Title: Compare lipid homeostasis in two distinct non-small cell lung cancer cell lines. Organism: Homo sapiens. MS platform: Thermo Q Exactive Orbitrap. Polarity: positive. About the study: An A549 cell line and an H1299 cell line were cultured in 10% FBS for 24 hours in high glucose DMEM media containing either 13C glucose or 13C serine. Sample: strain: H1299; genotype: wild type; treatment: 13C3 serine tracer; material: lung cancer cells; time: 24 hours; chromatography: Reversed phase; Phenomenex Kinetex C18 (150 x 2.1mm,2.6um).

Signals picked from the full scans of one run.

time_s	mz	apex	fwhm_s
714	581.3077	1.7e5	5
715	1250.7420	3.7e5	7
715	616.3672	2.2e5	7
715	696.5410	1.7e5	4
715	929.5118	5.8e5	8
715	776.5511	4.1e5	6
715	714.5509	2.0e5	5
715	834.5279	2.0e5	7
716	837.5373	9.4e5	9
716	792.5746	4.8e5	6
716	797.5297	9.6e5	6
717	775.5476	9.7e5	7
718	694.5221	1.1e6	5
718	775.5254	7.4e5	8
718	638.4749	2.1e5	16
718	654.5298	9.0e5	6
719	838.5407	4.0e5	10
719	749.5152	2.3e5	9
719	531.5472	1.9e5	5
719	716.4621	1.8e5	4
719	845.5308	1.7e5	6
719	837.6420	1.0e6	5
719	751.5218	5.8e5	9
719	513.5367	4.3e5	5
719	779.5273	3.3e5	5
719	748.5483	2.0e5	10
719	786.6311	1.6e5	5
720	774.5724	1.1e6	6
720	854.6465	5.2e5	5
720	849.5485	5.0e5	6
720	866.5744	2.9e5	6
720	876.6287	2.6e5	6
720	883.5306	6.4e5	13
720	814.5410	4.6e5	12
720	871.5302	4.5e5	6
720	784.5123	2.8e5	5
720	523.4715	1.8e5	17
720	1198.7868	1.6e5	6
721	740.5478	1.4e6	5
721	861.5485	8.2e5	12
721	878.5752	6.1e5	13
721	567.5280	4.6e5	5
721	802.5199	3.1e5	6
721	907.6903	2.2e5	5
721	893.6088	2.2e5	5
721	730.5276	1.6e5	7
721	613.2711	4.3e5	5
721	778.5051	1.9e5	5
722	848.6092	6.9e5	5
722	870.5908	3.8e5	5
722	884.5339	3.3e5	14
722	790.5585	2.5e5	7
722	795.5149	2.2e5	5
722	773.5327	2.0e5	5
722	734.5687	2.0e5	6
722	591.5245	1.7e5	6
722	651.5342	1.3e6	7
722	828.5594	7.0e5	5
722	911.5643	5.3e5	6
722	928.5906	4.8e5	7
722	933.5462	3.6e5	6
722	810.5284	3.2e5	7
722	855.4964	2.0e5	5
722	647.6461	1.9e5	14
724	738.5638	1.9e5	6
724	696.4751	1.7e5	5
724	679.4488	1.6e5	6
725	757.5374	5.6e5	6
725	790.5405	4.3e5	18
725	524.3499	3.1e5	6
725	650.5110	2.4e5	6
725	735.5157	1.6e5	5
725	709.6086	1.2e6	6
725	890.5742	5.0e5	6
725	1047.6932	2.1e5	6
725	533.8572	1.9e5	10
725	748.5704	1.6e5	4
726	844.6138	5.3e5	7
726	895.5296	4.4e5	4
726	789.5374	1.1e6	17
726	529.5645	2.2e5	6
726	805.5407	1.9e5	6
726	774.5266	1.9e5	16
726	762.5727	1.8e5	8
727	873.5483	7.6e5	5
727	863.6275	5.2e5	7
727	787.5312	3.8e5	13
727	1054.7091	2.6e5	6
727	533.3553	2.6e5	7
727	1068.7137	2.5e5	8
727	1032.7273	5.6e5	6
727	1015.7231	5.4e5	6
727	585.5233	3.1e5	6
727	845.5528	2.9e5	4
728	800.5881	7.8e5	8
728	710.5108	3.0e5	4
728	649.4010	2.4e5	5
728	737.5153	2.3e5	8
729	520.5082	9.6e5	6
729	712.5261	5.5e5	5
729	1062.6330	2.1e5	6
729	708.5531	1.8e5	6
729	728.5222	1.2e6	19
729	538.5188	5.2e5	5
729	549.4873	3.9e5	21
729	878.6188	2.1e5	6
729	597.5192	2.1e5	4
729	586.5268	1.6e5	6
730	664.4912	5.1e5	18
730	786.5271	2.8e5	10
730	536.5031	2.3e5	9
730	1409.0427	2.0e5	4
730	750.5631	1.9e5	7
730	736.5110	1.8e5	6
730	680.5453	1.5e6	6
730	777.5374	4.1e5	14
730	518.4926	3.2e5	5
730	862.5379	1.9e5	9
731	948.3300	2.2e5	8
731	723.5169	1.6e5	4
731	1696.0722	6.9e5	5
731	720.5375	6.2e5	8
731	1674.0900	5.4e5	5
731	808.5596	3.9e5	8
731	828.5357	2.1e5	4
731	738.5195	1.7e5	6
731	555.2925	1.6e5	7
732	739.5227	5.4e5	10
732	1408.0375	2.6e5	5
732	682.5518	2.6e5	7
732	721.5846	2.4e5	6
732	742.4776	1.9e5	6
732	819.5371	1.8e5	7
732	875.5046	4.5e5	7
732	899.5639	3.5e5	5
732	716.5208	3.1e5	20
732	745.4988	1.6e5	5
733	639.5342	9.6e5	7
733	881.5120	4.7e5	8
733	841.5535	3.1e5	10
733	916.5910	3.1e5	6
733	1237.8146	1.6e5	6
733	680.4523	1.5e5	5
733	658.5248	3.7e5	7
733	826.5956	3.3e5	7
733	628.3652	1.9e5	10
734	802.5949	3.8e5	21
734	699.2455	3.7e5	6
734	789.4706	2.6e5	6
734	900.5673	2.3e5	4
734	679.4483	2.1e5	5
734	799.5846	2.0e5	5
734	947.5253	1.9e5	4
734	972.7341	1.8e5	12
734	921.5467	1.8e5	5
734	1212.8017	1.7e5	5
734	802.5389	1.6e5	13
734	662.4753	5.2e5	5
734	788.5883	3.9e5	7
734	871.5691	3.3e5	5
734	1466.9091	2.1e5	9
734	917.5951	2.0e5	9
734	810.6813	1.8e5	6
734	612.5427	1.7e5	5
734	1246.8231	1.6e5	5
735	962.0368	7.6e5	6
735	736.4906	6.3e5	6
735	627.3613	2.9e5	11
735	1602.0801	1.9e5	6
735	982.5139	1.7e5	4
736	1263.8304	1.1e6	5
736	960.5322	9.2e5	6
736	962.5388	3.7e5	5
736	611.5393	3.7e5	5
736	1245.8187	1.7e5	4
736	1285.8127	1.6e5	6
736	711.5403	9.3e5	6
736	790.2471	8.4e5	7
736	785.5129	7.4e5	8
736	791.2476	7.1e5	6
736	971.5228	2.0e5	5
737	737.5884	2.3e5	7
737	784.5094	6.1e5	8
737	787.4884	2.6e5	4
737	803.5983	1.8e5	17
737	1530.0711	1.6e5	6
737	702.2136	1.5e5	26
738	738.6461	2.7e5	7
738	907.5285	2.6e5	8
738	814.5506	1.9e5	8
738	648.4960	1.8e5	5
738	1514.0635	1.6e5	5
738	736.5847	5.1e5	5
738	690.5067	3.7e5	12
738	1628.0954	3.1e5	5
738	1748.1026	2.4e5	4
738	721.5929	1.9e5	4
738	1634.0715	1.7e5	4
738	1626.0879	1.5e5	4
739	594.4851	1.2e6	7
739	677.5493	1.7e5	3
740	715.5818	1.5e6	5
740	852.5531	1.3e6	6
740	513.5366	9.3e5	5
740	719.5692	8.3e5	6
740	752.5787	6.0e5	6
740	531.5472	5.7e5	5
740	674.5833	4.0e5	5
740	901.5200	3.2e5	7
740	598.4856	2.2e5	4
740	1612.0902	1.7e5	3
740	897.6215	1.2e6	5
740	692.5926	8.2e5	5
740	902.5764	6.5e5	5
740	718.5811	3.1e5	5
740	720.5891	2.6e5	4
740	908.5314	1.7e5	5
740	809.6828	1.6e5	6
740	1635.0759	1.6e5	4
741	668.5453	6.4e5	5
741	581.3078	2.3e5	7
741	875.5642	1.7e5	7
741	814.6030	1.1e6	5
741	708.5381	2.8e5	4
741	813.5464	2.6e5	4
741	1050.6937	1.9e5	4
742	686.5559	1.5e6	6
742	800.5187	2.8e5	5
742	518.4494	1.7e5	17
742	623.5352	8.2e5	7
742	933.5465	6.3e5	5
742	565.5184	5.8e5	6
742	615.5342	5.8e5	8
742	714.5046	4.8e5	5
742	620.5012	3.5e5	8
742	768.4936	1.9e5	3
743	794.5527	9.7e5	6
743	829.5566	7.7e5	7
743	736.5270	2.8e5	5
743	1460.0673	2.0e5	5
743	799.5844	3.5e5	7
743	901.5834	1.6e5	2
744	538.5187	1.3e6	5
744	742.5374	5.5e5	19
744	553.3894	3.8e5	7
744	1772.1678	2.4e5	4
744	1652.0961	2.3e5	8
744	1750.1218	1.8e5	6
744	828.5533	1.4e6	6
744	589.4600	2.5e5	5
744	537.5238	1.8e5	5
744	697.5530	1.7e5	5
745	662.5113	1.3e6	7
745	832.5703	8.7e5	17
745	1027.6964	3.2e5	5
745	800.5880	2.5e5	5
745	857.5736	2.5e5	8
745	848.6266	2.4e5	6
745	955.8517	2.3e5	14
745	700.5715	1.8e5	6
745	1653.1698	1.6e5	4
745	1774.1214	9.3e5	5
745	583.3238	6.7e5	5
745	603.2925	4.1e5	6
745	540.5256	3.5e5	5
745	869.5527	3.3e5	6
745	760.2007	3.1e5	8
745	1676.1031	1.9e5	7
746	636.4956	5.3e5	6
746	1678.1101	3.3e5	7
746	847.7576	1.8e5	29
746	565.5659	2.3e5	5
746	907.0383	2.3e5	5
746	777.5225	1.7e5	8
747	1796.1045	4.3e5	6
747	775.5474	3.3e5	6
747	641.6060	1.7e5	8
747	1692.1332	1.6e5	4
747	925.5194	5.7e5	8
747	708.5533	4.1e5	6
747	1677.1063	2.5e5	8
748	846.7538	2.7e5	30
748	1726.1103	1.7e5	4
748	663.4529	1.7e5	21
748	672.5401	4.5e5	13
748	749.5516	1.9e5	8
749	814.5619	5.5e5	4
749	619.5599	4.9e5	5
749	776.5201	2.8e5	9
749	1702.1133	2.7e5	5
749	797.5301	2.3e5	6
749	658.5254	2.2e5	6
749	774.5648	2.0e5	7
749	931.5281	1.9e5	13
749	858.5250	1.9e5	8
749	715.5745	1.3e6	6
749	878.8166	1.2e6	54
749	693.5775	9.1e5	6
749	698.5564	7.4e5	5
749	712.4910	6.2e5	6
749	686.5105	2.4e5	6
749	802.5582	2.0e5	10
749	643.5561	1.7e5	4
750	736.5852	3.2e5	5
750	738.5441	2.4e5	6
750	872.7704	1.7e5	9
751	716.5658	3.9e5	5
751	564.5429	2.3e5	6
751	640.6020	2.3e5	12
751	517.4461	4.2e5	44
751	1038.6938	2.8e5	7
751	818.5614	2.0e5	6
752	878.5776	1.2e6	5
752	873.6222	1.1e6	6
752	851.5641	8.4e5	7
752	750.5644	4.8e5	6
752	615.5345	4.7e5	6
752	777.6110	4.3e5	6
752	823.5691	3.8e5	6
752	700.2343	2.3e5	4
752	860.5325	2.2e5	9
752	778.5954	2.0e5	8
752	944.7031	1.9e5	7
752	814.6030	5.5e5	7
752	873.5459	5.5e5	5
752	563.5395	5.4e5	6
752	915.5860	4.0e5	6
752	748.5486	3.6e5	8
752	869.5939	2.9e5	7
752	954.8479	2.5e5	23
752	649.5509	1.8e5	7
752	814.4781	1.6e5	9
753	826.5354	8.7e5	6
753	861.5351	6.1e5	7
753	811.5289	5.1e5	9
753	820.5695	3.8e5	9
753	835.5300	3.0e5	8
753	834.5260	2.5e5	5
753	661.6161	2.4e5	13
754	679.5653	1.1e6	6
754	817.5590	6.8e5	8
754	956.6219	4.8e5	5
754	810.5251	4.3e5	9
754	505.5316	4.1e5	5
754	521.3808	3.3e5	5
754	813.9765	1.8e5	7
754	935.5617	1.0e6	5
754	741.5195	7.0e5	10
754	939.5956	5.2e5	6
754	547.4025	3.2e5	5
754	799.5463	2.2e5	4
754	961.5771	2.2e5	5
754	692.5779	1.7e5	4
754	881.8364	1.6e5	9
755	830.5515	9.0e5	6
755	784.5844	3.1e5	7
755	569.3843	1.7e5	5
755	928.5928	5.3e5	5
755	888.6404	3.4e5	5
755	628.3973	2.3e5	6
755	712.5272	1.8e5	5
755	736.6458	1.7e5	7
756	648.5872	2.7e5	5
756	766.5220	2.3e5	5
756	784.4886	2.0e5	4
756	690.5071	1.7e5	15
756	733.9520	1.7e5	5
756	923.6378	8.0e5	5
756	826.5584	4.9e5	7
756	732.9499	4.1e5	9
756	691.5746	3.2e5	6
757	776.5427	1.5e6	9
757	746.5541	9.6e5	4
757	688.5276	7.7e5	7
757	803.5560	6.6e5	5
757	801.5362	3.4e5	10
757	899.5614	2.4e5	5
757	617.5496	1.5e6	7
757	734.5694	4.1e5	6
757	877.5800	3.4e5	9
757	628.8991	2.4e5	5
757	1536.1002	1.6e5	3
758	642.5529	3.6e5	11
758	827.5591	3.3e5	12
758	901.5795	2.4e5	6
758	894.6059	2.2e5	6
758	1479.1178	1.7e5	4
758	790.5616	8.4e5	3
758	891.5861	7.0e5	6
758	595.5587	6.6e5	6
758	866.6461	5.4e5	6
758	689.5317	3.2e5	9
758	802.6019	1.9e5	6
759	911.5621	1.1e6	8
759	778.5506	6.6e5	8
759	1426.1373	5.1e5	4
759	540.5029	3.2e5	6
759	1421.1060	2.4e5	4
759	1512.1429	2.2e5	5
759	1459.1215	7.1e5	5
